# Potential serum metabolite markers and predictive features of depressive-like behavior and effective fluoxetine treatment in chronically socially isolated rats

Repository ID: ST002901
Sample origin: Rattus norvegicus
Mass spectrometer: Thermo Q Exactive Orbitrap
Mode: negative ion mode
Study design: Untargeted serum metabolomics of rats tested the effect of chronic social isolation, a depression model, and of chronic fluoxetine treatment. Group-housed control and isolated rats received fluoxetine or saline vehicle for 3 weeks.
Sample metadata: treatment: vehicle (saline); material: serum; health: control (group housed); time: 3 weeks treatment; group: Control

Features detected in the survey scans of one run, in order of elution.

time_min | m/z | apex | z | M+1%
24.63 | 185.0826 | 8.0e3 | - | -
24.69 | 61.9882 | 5.0e5 | - | -
24.69 | 116.9084 | 2.4e5 | - | -
24.69 | 94.9728 | 3.3e4 | - | -
24.69 | 300.9627 | 1.3e4 | - | -
24.74 | 120.9025 | 6.8e4 | - | -
24.74 | 89.0033 | 5.0e4 | - | -
24.74 | 269.0253 | 1.1e4 | - | -
24.80 | 89.0158 | 3.8e4 | - | -
24.80 | 112.9910 | 1.2e4 | - | -
24.85 | 137.0255 | 6.6e4 | - | -
24.85 | 100.9545 | 9.3e3 | - | -
24.85 | 233.9579 | 8.4e3 | - | -
24.91 | 145.9428 | 3.6e4 | - | -
24.91 | 180.9244 | 9.6e3 | - | -
24.91 | 178.8440 | 8.7e3 | - | -
24.96 | 189.9323 | 1.1e5 | - | -
25.02 | 224.9997 | 2.2e4 | - | -
25.02 | 129.0206 | 1.8e4 | - | -
25.07 | 89.0481 | 4.4e4 | - | -
25.07 | 89.0345 | 3.2e4 | - | -
25.07 | 292.9865 | 1.2e4 | - | -
25.13 | 120.9024 | 5.8e4 | - | -
25.13 | 77.0156 | 1.5e4 | - | -
25.13 | 368.9499 | 9.8e3 | - | -
25.13 | 101.9529 | 8.9e3 | - | -
25.29 | 89.0071 | 1.2e4 | - | -
25.40 | 91.0294 | 1.6e5 | - | -
25.46 | 61.9883 | 5.0e5 | - | -
25.46 | 190.9326 | 1.3e4 | - | -
25.51 | 75.0090 | 3.0e5 | - | -
25.51 | 89.0157 | 3.7e4 | - | -
25.62 | 89.0023 | 5.3e4 | - | -
25.62 | 89.0336 | 2.9e4 | - | -
25.68 | 118.9054 | 2.0e5 | - | -
25.68 | 120.9024 | 6.6e4 | - | -
25.74 | 129.0570 | 2.5e5 | - | -
25.79 | 117.0571 | 7.8e4 | - | -
25.85 | 75.0090 | 2.8e5 | - | -
25.85 | 116.9084 | 1.9e5 | - | -
25.85 | 89.0472 | 5.4e4 | - | -
25.90 | 146.0258 | 8.2e3 | - | -
25.96 | 113.9845 | 1.0e4 | - | -
25.96 | 224.9091 | 9.6e3 | - | -
26.01 | 141.8691 | 1.2e5 | - | -
26.01 | 89.0027 | 5.0e4 | - | -
26.01 | 153.9010 | 9.7e3 | - | -
26.07 | 123.9032 | 9.6e3 | - | -
26.24 | 229.9525 | 1.1e4 | - | -
26.24 | 334.8632 | 8.4e3 | - | -
26.35 | 141.8691 | 1.7e5 | - | -
26.35 | 118.9054 | 1.6e5 | - | -
26.35 | 143.8662 | 1.0e5 | - | -
26.35 | 66.0097 | 6.7e4 | - | -
26.35 | 89.0030 | 5.0e4 | - | -
26.35 | 159.8705 | 2.8e4 | - | -
26.35 | 77.0156 | 1.1e4 | - | -
26.35 | 176.8441 | 9.6e3 | - | -
26.46 | 61.9882 | 5.1e5 | - | -
26.46 | 89.0470 | 4.6e4 | - | -
26.46 | 89.0342 | 4.1e4 | - | -
26.46 | 89.0152 | 2.9e4 | - | -
26.46 | 482.7889 | 8.0e3 | - | -
26.52 | 183.8490 | 7.8e4 | - | -
26.57 | 89.0481 | 4.1e4 | - | -
26.57 | 187.8430 | 8.7e3 | - | -
26.63 | 129.0570 | 2.3e5 | - | -
26.63 | 157.8731 | 8.7e4 | - | -
26.63 | 185.8460 | 4.9e4 | - | -
26.63 | 212.8647 | 1.2e4 | - | -
26.63 | 162.8460 | 9.3e3 | - | -
26.63 | 254.8056 | 8.0e3 | - | -
26.68 | 159.8796 | 2.8e5 | - | -
26.68 | 86.0002 | 2.3e5 | - | -
26.68 | 161.8767 | 1.8e5 | - | -
26.68 | 145.0518 | 3.8e4 | - | -
26.68 | 210.8678 | 3.4e4 | - | -
26.68 | 163.9092 | 3.2e4 | - | -
26.68 | 186.8984 | 2.4e4 | - | -
26.68 | 165.9068 | 1.9e4 | - | -
26.68 | 165.8374 | 1.9e4 | - | -
26.68 | 157.8842 | 1.6e4 | - | -
26.68 | 160.8372 | 1.5e4 | - | -
26.68 | 188.8954 | 8.4e3 | - | -
26.74 | 61.9882 | 5.1e5 | - | -
26.74 | 75.0090 | 2.6e5 | - | -
26.74 | 89.0278 | 1.6e5 | - | -
26.85 | 160.8360 | 1.4e4 | - | -
26.91 | 89.0472 | 4.8e4 | - | -
26.96 | 66.0097 | 8.1e4 | - | -
26.96 | 146.9841 | 5.0e4 | - | -
26.96 | 89.0356 | 2.3e4 | - | -
26.96 | 162.8329 | 1.4e4 | - | -
26.96 | 208.9351 | 9.3e3 | - | -
26.96 | 158.0161 | 8.7e3 | - | -
27.02 | 129.0570 | 2.1e5 | - | -
27.02 | 89.0347 | 2.8e4 | - | -
27.07 | 159.8796 | 3.0e5 | - | -
27.07 | 75.0089 | 2.4e5 | - | -
27.07 | 86.0002 | 2.3e5 | - | -
